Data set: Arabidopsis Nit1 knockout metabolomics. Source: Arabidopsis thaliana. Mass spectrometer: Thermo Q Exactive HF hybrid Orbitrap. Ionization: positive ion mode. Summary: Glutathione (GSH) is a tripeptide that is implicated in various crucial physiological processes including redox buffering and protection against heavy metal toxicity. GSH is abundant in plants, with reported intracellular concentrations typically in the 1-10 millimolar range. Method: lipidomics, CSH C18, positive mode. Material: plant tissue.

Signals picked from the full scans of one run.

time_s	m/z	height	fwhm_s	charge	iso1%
226	337.2740	2.6e6	2	1	22
226	860.6018	2.1e6	3	1	49
226	409.3293	1.5e6	3	1	28
226	784.5124	1.5e6	3	1	49
226	722.5136	1.0e6	2	1	29
226	714.5078	8.7e5	3	1	45
226	519.4051	6.4e5	2	-	-
226	408.7734	6.0e5	5	2	52
226	789.4684	5.9e5	2	-	-
227	808.5500	3.1e6	4	1	56
227	306.2794	2.0e6	2	1	24
227	757.5513	7.8e5	2	1	48
227	383.3676	4.4e6	2	1	31
227	580.4581	4.3e6	3	1	37
227	585.4119	2.2e6	3	1	34
227	404.7784	1.7e6	3	2	47
227	776.5233	1.0e6	5	1	58
227	820.5230	7.7e5	2	1	44
227	1147.8374	5.7e5	2	1	67
227	817.5435	5.5e5	4	-	-
228	559.4365	3.1e6	2	1	36
228	766.5483	1.7e6	2	1	39
228	131.1625	1.1e6	6	-	-
228	796.5502	6.4e5	3	1	40
228	759.4449	5.8e5	3	1	56
228	214.0777	1.3e6	51	-	-
228	216.0949	9.5e5	23	-	-
229	715.4320	2.4e6	4	1	46
229	782.4980	1.6e6	3	1	45
229	632.3953	7.6e5	2	1	35
229	737.4148	5.9e5	2	1	37
229	214.0803	1.4e6	18	-	-
229	214.1021	1.2e6	5	-	-
229	159.0305	8.0e5	19	-	-
229	219.0478	7.3e5	24	-	-
229	214.0742	5.8e5	21	-	-
230	464.3740	2.6e6	5	1	28
230	441.2979	1.9e6	3	1	25
230	597.4134	1.3e6	2	1	38
230	770.5337	5.9e5	3	1	45
230	592.4579	2.0e6	2	1	41
230	884.5567	1.9e6	2	1	49
230	804.5402	1.7e6	3	1	49
230	395.3677	1.5e6	2	1	30
230	188.1274	1.3e6	3	-	-
230	188.1328	8.6e5	3	-	-
230	506.4213	8.5e5	6	-	-
230	188.3782	5.8e5	3	-	-
230	159.0112	5.2e5	53	-	-
231	816.5779	1.3e6	3	1	44
231	949.5302	7.4e5	2	1	48
231	494.3845	7.4e5	2	-	-
231	187.0577	6.0e5	24	-	-
231	313.2740	5.3e5	2	-	-
231	588.4712	2.3e6	2	1	21
231	840.5379	6.3e5	3	1	36
231	232.1458	5.2e5	2	-	-
232	830.5554	1.5e6	3	1	48
232	800.5813	1.3e6	4	-	-
232	798.5665	8.5e5	2	-	-
232	791.5403	3.9e6	3	-	-
232	693.4495	2.2e6	5	-	-
232	834.6124	1.8e6	4	-	-
232	826.5968	1.6e6	2	1	50
232	729.4930	4.7e6	3	1	55
232	602.4764	2.7e6	3	-	-
232	309.2426	2.4e6	3	-	-
232	515.3736	1.8e6	2	-	-
232	146.6144	1.4e6	3	-	-
232	261.2215	1.3e6	3	-	-
232	131.0855	8.0e5	2	-	-
233	146.3600	4.4e6	3	-	-
233	146.3637	3.7e6	3	-	-
233	764.1441	3.6e6	2	-	-
233	337.2742	3.3e6	3	-	-
233	765.4281	2.8e6	3	-	-
233	333.2424	2.5e6	4	-	-
233	305.2112	2.4e6	3	-	-
233	475.3424	2.3e6	2	-	-
233	353.2687	2.2e6	2	-	-
233	146.6109	2.0e6	3	-	-
233	304.2144	1.8e6	3	-	-
233	461.3264	1.7e6	3	-	-
233	215.1794	1.4e6	2	-	-
233	489.3569	1.1e6	2	-	-
233	790.5524	8.5e5	4	-	-
233	191.8817	7.4e5	2	-	-
233	129.0698	6.4e5	2	-	-
234	233.1903	2.8e6	3	-	-
234	469.2801	2.1e6	2	-	-
234	128.0621	1.8e6	4	-	-
234	597.4858	1.2e6	4	-	-
235	184.0735	3.3e6	2	-	-
235	195.1380	1.8e6	2	-	-
236	775.5376	2.4e6	3	1	53
236	757.5266	1.6e6	1	-	-
237	238.9080	3.5e6	3	-	-
237	304.2081	1.2e6	5	-	-
237	630.5103	1.0e6	4	-	-
237	153.3680	1.0e6	2	-	-
237	153.3716	6.9e5	2	-	-
237	826.5960	3.6e6	3	1	54
237	664.4933	8.1e5	1	-	-
238	982.6472	2.3e6	2	1	76
238	413.8021	1.1e6	3	2	43
238	822.5660	4.8e6	3	1	43
238	411.7861	2.2e6	3	2	54
238	568.4276	1.7e6	2	-	-
238	774.5642	8.7e5	7	1	43
239	591.4992	1.9e6	2	-	-
239	792.5264	1.7e6	2	1	52
239	208.8822	8.0e5	2	-	-
239	208.6314	1.8e6	2	-	-
239	433.3318	1.5e6	7	-	-
239	445.3676	9.1e5	2	-	-
239	447.2513	6.4e5	2	-	-
239	359.3160	6.0e5	4	-	-
239	852.6098	5.9e5	2	-	-
239	810.5631	5.4e5	4	-	-
239	489.2625	5.7e5	3	-	-
240	311.2584	1.1e6	3	-	-
240	602.4791	6.0e5	12	-	-
240	190.1248	4.2e6	3	-	-
240	765.4714	3.7e6	5	1	52
240	142.8654	3.0e6	3	-	-
240	190.1304	2.7e6	3	-	-
240	142.8690	2.0e6	3	-	-
240	190.3755	1.9e6	3	-	-
240	415.2249	1.4e6	3	-	-
240	190.3811	1.3e6	3	-	-
240	143.1163	1.1e6	3	-	-
240	465.2612	1.0e6	2	-	-
240	830.5935	1.0e6	3	-	-
240	185.8683	9.6e5	3	-	-
240	143.1198	8.2e5	2	-	-
240	185.8734	6.0e5	3	-	-
241	424.7939	4.6e6	3	2	46
241	341.3055	1.6e6	5	-	-
241	725.4746	1.1e6	3	-	-
241	808.5503	1.1e6	5	-	-
241	861.5608	2.9e6	4	1	29
241	787.5237	1.7e6	3	-	-
241	714.5155	8.3e5	3	-	-
241	212.6326	5.7e5	3	-	-
241	919.5578	5.4e5	2	-	-
241	143.3727	5.3e5	3	-	-
241	366.3734	2.7e6	3	1	29
241	764.0182	1.4e6	3	1	48
242	232.1198	1.3e6	14	-	-
242	429.3731	9.2e5	2	-	-
242	159.0305	7.4e5	9	-	-
242	160.0230	5.4e5	2	-	-
242	184.1197	6.9e5	3	-	-
243	860.5574	5.1e6	4	-	-
243	392.7784	3.8e6	4	2	46
243	942.6156	3.1e6	2	1	57
243	772.5490	2.7e6	2	1	37
243	835.5236	2.2e6	1	1	26
243	750.5074	2.1e6	2	1	36
243	859.5342	2.0e6	2	-	-
243	392.2881	1.9e6	16	1	12
243	236.1679	1.7e6	15	-	-
243	537.4155	1.5e6	4	1	34
243	806.5404	1.2e6	2	-	-
243	808.5505	9.0e5	2	-	-
243	816.5414	8.0e5	2	-	-
243	907.5238	7.4e5	2	1	88
243	338.3422	5.8e5	9	-	-
243	342.3091	5.2e5	3	-	-
243	280.1627	4.7e6	16	-	-
243	599.5043	4.6e6	2	1	45
243	802.5965	1.9e6	2	1	48
243	855.5010	1.8e6	2	1	44
243	947.5715	9.1e5	2	1	66
243	824.5422	8.3e5	3	-	-
243	390.7629	4.8e5	3	2	46
243	769.4872	4.3e6	4	1	49
243	959.5713	2.1e6	5	-	-
243	182.1276	6.4e5	2	-	-
243	563.4667	6.2e5	4	-	-
243	258.0979	5.3e5	10	-	-
244	599.4682	1.0e6	3	1	41
244	156.1133	7.5e5	11	-	-
244	214.0778	1.2e6	16	-	-
244	214.0803	1.2e6	7	-	-
244	216.0950	8.8e5	11	-	-
244	236.0741	7.8e5	12	-	-
244	219.0478	6.9e5	13	-	-
245	909.5565	4.0e6	3	1	51
245	141.0006	3.7e6	12	1	8
245	783.5029	3.3e6	3	1	56
245	820.5502	2.8e6	4	1	52
245	410.7785	1.1e6	4	2	66
245	301.1411	1.1e6	7	-	-
245	960.5753	9.8e5	5	-	-
245	535.4115	9.3e5	2	1	44
245	563.4427	8.2e5	2	1	32
245	806.5787	7.8e5	3	1	63
245	780.4807	8.0e5	3	1	38
245	187.0619	7.8e5	12	-	-
